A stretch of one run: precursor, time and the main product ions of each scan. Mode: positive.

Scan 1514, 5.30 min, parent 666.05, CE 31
"m/z","abundance"
"604.71","100"
"603.79","77"
"648.77","61"
"647.71","42"
"605.67","39"
"649.85","18"
"532.37","15"
"633.56","10"
"646.90","9"
"407.27","8"
"533.42","8"
"485.08","7"
"632.65","6"
"596.49","4"
"608.10","4"
"630.55","3"
"534.38","3"
"591.11","3"
"384.67","3"
"553.28","3"
"602.67","3"
"336.64","3"
"634.57","3"
"635.30","3"
"360.87","2"
"659.52","2"
"485.78","2"
"274.00","2"

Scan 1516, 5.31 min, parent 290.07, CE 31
"m/z","abundance"
"273.03","100"
"271.13","30"
"272.20","30"
"256.95","24"
"243.08","14"
"215.08","10"
"244.06","9"
"229.01","9"
"232.72","7"
"261.12","7"
"258.11","7"
"259.13","7"
"228.10","7"
"227.17","6"
"253.12","6"
"260.48","6"
"245.01","6"
"213.13","5"
"275.17","5"
"255.19","4"
"262.20","4"
"274.09","4"
"203.18","4"
"217.22","4"
"177.08","4"
"246.85","4"
"145.12","3"
"276.06","3"

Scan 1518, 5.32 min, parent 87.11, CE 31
"m/z","abundance"
"55.15","100"
"69.16","71"
"57.22","12"

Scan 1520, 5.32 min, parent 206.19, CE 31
"m/z","abundance"
"191.15","100"
"173.94","4"

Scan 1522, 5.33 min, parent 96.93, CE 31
"m/z","abundance"
"55.07","100"
"79.14","92"
"69.16","70"
"79.79","14"

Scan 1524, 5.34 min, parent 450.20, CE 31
"m/z","abundance"
"433.01","100"
"289.10","33"
"145.18","19"
"216.70","14"
"288.45","9"
"432.31","8"
"361.02","8"
"144.53","5"
"215.75","2"

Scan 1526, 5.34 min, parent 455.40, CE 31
"m/z","abundance"
"437.12","100"
"383.27","44"
"445.84","33"
"438.30","30"
"455.65","29"
"343.66","20"
"395.04","20"
"316.63","19"
"293.06","14"
"423.07","11"
"424.42","7"
"411.19","7"
"307.38","7"
"290.74","6"
"204.55","6"
"386.89","6"
"364.46","6"
"253.25","6"
"422.42","5"
"391.05","5"
"300.21","4"
"146.98","4"
"331.14","4"
"397.50","4"
"393.47","3"
"174.69","3"
"291.88","3"
"162.19","2"

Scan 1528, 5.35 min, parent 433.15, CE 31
"m/z","abundance"
"401.15","100"
"415.30","88"
"399.36","56"
"372.99","44"
"289.04","36"
"374.12","34"
"347.43","30"
"402.26","30"
"392.09","25"
"351.44","25"
"145.20","23"
"429.94","22"
"389.39","21"
"391.14","20"
"216.16","18"
"363.38","18"
"287.02","16"
"421.14","15"
"306.74","14"
"386.38","12"
"414.25","12"
"272.02","12"
"361.16","12"
"249.04","11"
"388.20","11"
"420.05","11"
"402.93","11"
"320.28","10"

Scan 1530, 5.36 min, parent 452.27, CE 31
"m/z","abundance"
"434.02","100"
"289.95","23"
"433.31","16"
"288.94","14"
"145.00","10"
"216.79","7"
"362.02","6"
"217.80","5"
"146.01","5"
"435.07","3"
"361.09","3"

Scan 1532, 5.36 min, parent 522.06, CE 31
"m/z","abundance"
"432.96","100"
"479.24","82"
"461.22","66"
"288.90","28"
"177.11","15"
"504.26","15"
"503.45","9"
"216.85","5"
"505.12","5"
"360.90","5"
"194.89","4"
"502.52","4"
"233.12","4"
"434.07","3"
"216.24","3"
"489.42","3"
"449.42","3"
"250.97","3"
"178.13","2"
"491.49","2"

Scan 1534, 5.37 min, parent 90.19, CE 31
"m/z","abundance"
"61.79","100"
"72.07","96"
"61.05","5"
"73.04","4"
"89.89","3"

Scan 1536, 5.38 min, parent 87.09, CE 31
"m/z","abundance"
"55.09","100"
"69.17","53"
"57.11","10"
"87.19","3"

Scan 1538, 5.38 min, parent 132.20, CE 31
"m/z","abundance"
"86.10","100"

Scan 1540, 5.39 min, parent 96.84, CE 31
"m/z","abundance"
"69.15","100"
"54.96","78"
"79.26","51"
"78.10","19"
"68.03","15"

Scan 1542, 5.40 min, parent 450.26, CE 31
"m/z","abundance"
"432.92","100"
"289.07","33"
"145.11","16"
"216.81","11"
"360.89","7"
"288.40","6"
"144.44","4"
"215.83","3"

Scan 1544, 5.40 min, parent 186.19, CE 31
"m/z","abundance"
"169.03","100"
"110.08","68"
"167.06","54"
"168.24","44"
"153.08","35"
"154.07","23"
"123.21","22"
"151.00","17"
"140.14","16"
"139.21","15"
"126.15","14"
"141.07","10"
"149.21","9"
"157.12","9"
"111.17","8"
"155.04","7"
"143.14","7"
"159.12","5"
"129.03","5"
"125.07","4"
"158.08","4"
"145.16","4"
"107.31","4"
"113.18","3"
"142.14","3"
"85.18","3"
"116.20","3"
"127.14","3"

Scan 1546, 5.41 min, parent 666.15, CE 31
"m/z","abundance"
"609.37","100"
"647.28","43"
"552.31","26"
"648.53","22"
"553.31","20"
"633.39","19"
"608.74","16"
"603.49","14"
"604.63","11"
"607.93","11"
"581.36","9"
"629.25","9"
"605.56","8"
"620.41","7"
"619.37","7"
"635.49","6"
"563.45","5"
"610.44","5"
"379.26","5"
"554.39","5"
"634.55","4"
"651.54","4"
"644.49","4"
"485.18","4"
"653.31","4"
"470.11","3"
"497.31","3"
"625.45","3"

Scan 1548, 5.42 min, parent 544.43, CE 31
"m/z","abundance"
"526.38","100"
"184.09","24"
"527.28","5"

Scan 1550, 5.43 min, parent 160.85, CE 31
"m/z","abundance"
"129.05","100"
"128.14","26"
"143.09","19"
"117.03","19"
"142.06","11"
"114.15","7"
"133.13","6"
"115.03","6"
"144.06","5"
"118.14","4"
"132.12","3"
"101.10","3"
"119.12","2"

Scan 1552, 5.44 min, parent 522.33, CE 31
"m/z","abundance"
"504.92","100"
"289.12","37"
"216.87","12"
"360.91","12"
"433.09","9"
"288.46","9"
"216.00","2"

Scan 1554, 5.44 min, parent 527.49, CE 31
"m/z","abundance"
"527.41","100"
"509.24","57"
"455.36","36"
"510.16","28"
"481.31","16"
"471.44","15"
"482.49","13"
"292.92","12"
"327.23","12"
"396.04","11"
"494.88","11"
"508.23","10"
"262.49","8"
"239.20","8"
"183.97","7"
"473.35","7"
"291.32","7"
"457.37","6"
"309.21","5"
"499.06","5"
"472.29","5"
"221.13","5"
"452.12","4"
"493.85","4"
"290.33","4"
"204.94","4"
"317.03","4"
"464.07","4"

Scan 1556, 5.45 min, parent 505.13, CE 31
"m/z","abundance"
"445.09","100"
"472.99","94"
"487.19","84"
"486.25","50"
"473.82","45"
"477.34","32"
"435.05","31"
"273.55","30"
"443.35","29"
"459.23","27"
"458.53","26"
"455.47","26"
"463.31","25"
"308.02","21"
"345.37","20"
"461.20","19"
"490.20","18"
"476.17","18"
"431.06","17"
"475.28","17"
"282.18","17"
"407.48","16"
"290.80","16"
"449.12","16"
"495.26","15"
"253.00","14"
"390.34","13"
"491.18","13"

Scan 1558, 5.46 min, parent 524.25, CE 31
"m/z","abundance"
"505.97","100"
"289.96","23"
"289.09","20"
"505.28","16"
"507.06","11"
"434.01","8"
"361.96","6"
"216.88","5"
"288.41","5"
"216.19","4"
"433.11","4"
"361.11","4"
"217.85","4"

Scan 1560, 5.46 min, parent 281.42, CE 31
"m/z","abundance"
"209.05","100"
"173.16","78"
"172.24","43"
"208.33","22"
"194.09","18"
"244.97","13"
"244.11","10"
"158.21","4"

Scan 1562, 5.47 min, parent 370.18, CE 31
"m/z","abundance"
"243.21","100"
"161.16","74"
"287.33","56"
"233.22","55"
"135.17","55"
"203.27","53"
"215.18","50"
"147.15","50"
"175.30","48"
"257.29","48"
"259.23","47"
"189.16","46"
"273.34","42"
"229.29","37"
"149.08","27"
"247.10","25"
"119.18","23"
"217.18","22"
"313.31","21"
"299.29","20"
"261.21","19"
"205.07","19"
"219.31","19"
"187.21","16"
"285.27","16"
"271.28","15"
"352.81","15"
"191.17","14"

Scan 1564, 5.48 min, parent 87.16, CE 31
"m/z","abundance"
"55.10","100"
"69.08","62"
"57.17","14"

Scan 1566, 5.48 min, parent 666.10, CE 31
"m/z","abundance"
"609.40","100"
"647.20","87"
"603.71","67"
"648.32","51"
"633.14","48"
"634.53","47"
"629.16","46"
"553.11","45"
"605.63","36"
"604.68","35"
"619.45","26"
"630.28","23"
"596.59","22"
"608.40","21"
"635.57","21"
"646.30","18"
"645.07","16"
"621.55","16"
"577.71","14"
"649.38","14"
"636.81","14"
"485.35","14"
"592.48","14"
"598.58","13"
"326.18","13"
"610.41","13"
"595.49","12"
"409.07","12"

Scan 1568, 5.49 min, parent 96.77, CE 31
"m/z","abundance"
"55.18","100"
"69.04","27"
"79.10","24"

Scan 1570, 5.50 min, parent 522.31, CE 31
"m/z","abundance"
"504.91","100"
"288.99","35"
"184.07","33"
"504.04","10"
"360.92","10"
"216.77","10"
"433.03","9"
"288.36","8"
"215.89","2"

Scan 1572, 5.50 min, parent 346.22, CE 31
"m/z","abundance"
"329.11","100"
"311.33","22"
"313.05","6"
"285.00","3"

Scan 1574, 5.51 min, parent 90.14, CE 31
"m/z","abundance"
"72.12","100"
"61.80","80"
"60.50","10"
"90.04","3"
"73.17","3"
"58.24","3"

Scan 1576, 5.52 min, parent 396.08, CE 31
"m/z","abundance"
"363.31","100"
"365.27","76"
"377.18","62"
"379.12","40"
"320.68","32"
"351.42","29"
"153.15","26"
"364.47","24"
"349.34","21"
"321.37","20"
"326.31","19"
"183.17","19"
"277.26","19"
"307.48","19"
"377.86","19"
"323.15","18"
"369.38","17"
"322.33","16"
"394.26","16"
"345.41","15"
"359.46","15"
"268.45","15"
"335.17","15"
"366.83","14"
"264.88","14"
"380.32","13"
"173.25","13"
"287.20","12"

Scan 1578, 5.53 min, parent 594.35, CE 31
"m/z","abundance"
"576.94","100"
"289.12","50"
"360.98","21"
"432.98","20"
"288.44","13"
"216.67","12"
"505.08","12"
"432.15","3"
"504.35","2"

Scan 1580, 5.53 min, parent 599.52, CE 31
"m/z","abundance"
"599.67","100"
"580.73","88"
"581.64","52"
"585.35","46"
"386.16","46"
"582.65","29"
"395.78","28"
"589.49","27"
"527.52","27"
"289.94","27"
"567.50","26"
"372.88","26"
"427.33","25"
"587.68","20"
"512.35","20"
"568.13","18"
"435.82","16"
"290.66","14"
"291.49","13"
"534.50","13"
"388.94","13"
"548.27","12"
"275.25","12"
"314.91","12"
"341.26","11"
"525.24","10"
"217.83","10"
"535.16","9"

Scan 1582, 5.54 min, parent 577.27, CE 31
"m/z","abundance"
"558.67","100"
"577.50","89"
"545.02","74"
"515.93","71"
"265.36","63"
"519.86","53"
"559.78","53"
"520.61","53"
"514.60","43"
"546.05","37"
"517.22","36"
"560.76","33"
"414.16","32"
"427.07","30"
"531.57","28"
"222.20","27"
"547.51","24"
"505.70","24"
"540.54","24"
"267.26","24"
"518.26","22"
"542.84","22"
"562.09","21"
"440.88","21"
"563.91","21"
"395.11","19"
"326.42","19"
"530.19","19"

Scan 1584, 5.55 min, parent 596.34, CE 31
"m/z","abundance"
"578.07","100"
"577.27","41"
"288.95","36"
"289.89","27"
"360.77","14"
"361.95","13"
"434.09","12"
"506.03","10"
"433.13","10"
"216.58","6"
"576.38","5"
"217.81","4"
"432.29","4"
"288.18","3"
"505.24","3"
"504.53","3"

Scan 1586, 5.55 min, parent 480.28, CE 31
"m/z","abundance"
"462.14","100"
"339.31","84"
"419.14","8"
"447.16","4"

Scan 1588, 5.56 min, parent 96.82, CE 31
"m/z","abundance"
"69.06","100"
"79.18","71"
"55.00","67"
"97.08","25"

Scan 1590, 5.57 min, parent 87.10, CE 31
"m/z","abundance"
"55.08","100"
"69.09","61"
"57.16","8"
"87.17","2"

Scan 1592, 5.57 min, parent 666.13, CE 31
"m/z","abundance"
"323.32","100"
"633.48","89"
"405.10","67"
"647.01","64"
"608.85","37"
"603.56","33"
"455.17","30"
"587.31","29"
"632.68","29"
"647.98","26"
"634.54","22"
"648.70","21"
"483.28","21"
"657.00","19"
"604.42","19"
"609.50","19"
"635.51","18"
"391.18","17"
"423.08","17"
"619.26","16"
"387.01","16"
"649.65","16"
"605.65","15"
"620.99","15"
"620.34","14"
"344.29","13"
"651.35","13"
"324.21","13"

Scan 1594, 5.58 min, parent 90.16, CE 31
"m/z","abundance"
"72.09","100"
"61.82","77"
"60.78","7"
"73.20","6"
"90.26","6"
"58.12","4"

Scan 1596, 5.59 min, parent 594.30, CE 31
"m/z","abundance"
"576.94","100"
"288.99","52"
"561.42","22"
"432.96","18"
"360.86","16"
"216.62","11"
"288.37","11"
"505.22","6"
"560.45","6"
"562.36","5"
"504.57","5"
"575.47","5"
"359.83","3"
"431.65","3"
"309.38","2"

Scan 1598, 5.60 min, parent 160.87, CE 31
"m/z","abundance"
"129.02","100"
"128.21","13"
"117.04","10"
"143.04","9"
"142.00","5"
"133.08","3"
"115.15","2"

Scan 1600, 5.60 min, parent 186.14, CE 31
"m/z","abundance"
"110.17","100"
"169.05","89"
"167.09","81"
"153.02","58"
"168.07","40"
"157.05","24"
"154.13","24"
"123.16","23"
"150.99","21"
"125.02","19"
"140.19","18"
"111.13","16"
"139.03","16"
"126.09","15"
"143.17","11"
"141.11","10"
"155.08","9"
"149.13","8"
"158.09","7"
"115.07","7"
"142.26","7"
"113.07","7"
"109.46","7"
"129.03","6"
"145.10","6"
"159.06","4"
"127.02","4"
"131.21","4"

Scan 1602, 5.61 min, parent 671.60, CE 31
"m/z","abundance"
"303.30","100"
"653.25","18"
"369.30","17"
"652.34","10"
"638.41","9"
"639.19","8"
"600.35","6"
"606.88","5"
"635.14","5"
"651.38","5"
"602.43","4"
"371.27","4"
"370.29","4"
"431.45","4"
"387.41","4"
"599.43","4"
"336.67","4"
"609.34","3"
"417.16","3"
"589.80","3"
"506.90","3"
"483.55","3"
"621.13","3"
"636.43","3"
"640.64","2"
"300.29","2"
"603.76","2"
"281.07","2"

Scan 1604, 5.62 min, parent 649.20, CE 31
"m/z","abundance"
"647.51","100"
"629.65","12"
"631.36","9"
"602.84","9"
"604.82","8"
"373.26","8"
"615.51","7"
"617.52","6"
"321.25","6"
"589.70","6"
"618.51","5"
"279.24","5"
"616.41","5"
"585.57","5"
"319.23","4"
"603.54","4"
"584.39","4"
"594.57","4"
"569.92","4"
"626.39","3"
"407.29","3"
"551.42","3"
"546.36","3"
"335.47","3"
"586.79","3"
"587.64","3"
"349.30","3"
"588.82","3"

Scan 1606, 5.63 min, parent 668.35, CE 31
"m/z","abundance"
"650.08","100"
"289.00","38"
"289.96","27"
"433.93","20"
"649.31","17"
"360.88","16"
"432.80","14"
"505.98","13"
"361.86","12"
"505.19","11"
"578.15","11"
"216.71","9"
"431.25","6"
"577.17","5"
"288.30","5"
"504.17","4"
"217.74","3"

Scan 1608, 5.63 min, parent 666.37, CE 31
"m/z","abundance"
"649.15","100"
"289.05","93"
"432.83","46"
"504.85","33"
"361.04","32"
"648.55","26"
"576.95","19"
"216.76","15"
"360.31","11"
"288.23","9"
"431.57","5"
"369.32","4"
"503.88","3"
"576.26","3"
"575.60","2"

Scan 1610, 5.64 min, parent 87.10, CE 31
"m/z","abundance"
"55.13","100"
"69.07","53"
"57.05","10"

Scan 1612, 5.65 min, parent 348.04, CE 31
"m/z","abundance"
"329.09","100"
"331.19","61"
"319.22","52"
"330.15","50"
"277.31","46"
"317.24","40"
"287.16","37"
"315.00","31"
"305.13","30"
"327.26","30"
"223.14","29"
"343.21","29"
"291.10","26"
"237.12","24"
"249.18","24"
"263.27","23"
"265.09","22"
"273.13","22"
"341.19","22"
"303.29","21"
"297.29","20"
"166.52","20"
"204.22","18"
"202.92","16"
"316.41","15"
"247.20","14"
"332.48","14"
"267.32","14"

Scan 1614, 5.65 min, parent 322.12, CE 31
"m/z","abundance"
"305.27","100"
"287.23","13"
"221.18","11"
"269.22","7"
"207.23","7"
"135.05","4"
"161.11","4"
"235.25","4"
"121.21","4"
"177.18","4"
"163.23","4"
"223.24","3"
"245.19","3"
"193.17","3"
"203.08","3"
"217.27","3"
"149.10","2"
"151.19","2"
"167.17","2"
"191.20","2"
"181.18","2"
"259.34","2"

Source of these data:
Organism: Rattus norvegicus
Instrument: Thermo Q Exactive Orbitrap
Study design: Study of cerebral metabolite pools in rat brain after acute cocaine injection and after withdrawal following repeated cocaine, compared with controls.
Material: brain tissue
Method: positive mode, reversed phase C18-PFP
Sample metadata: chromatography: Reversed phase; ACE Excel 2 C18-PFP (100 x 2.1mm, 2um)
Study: Cocaine administration and withdrawal
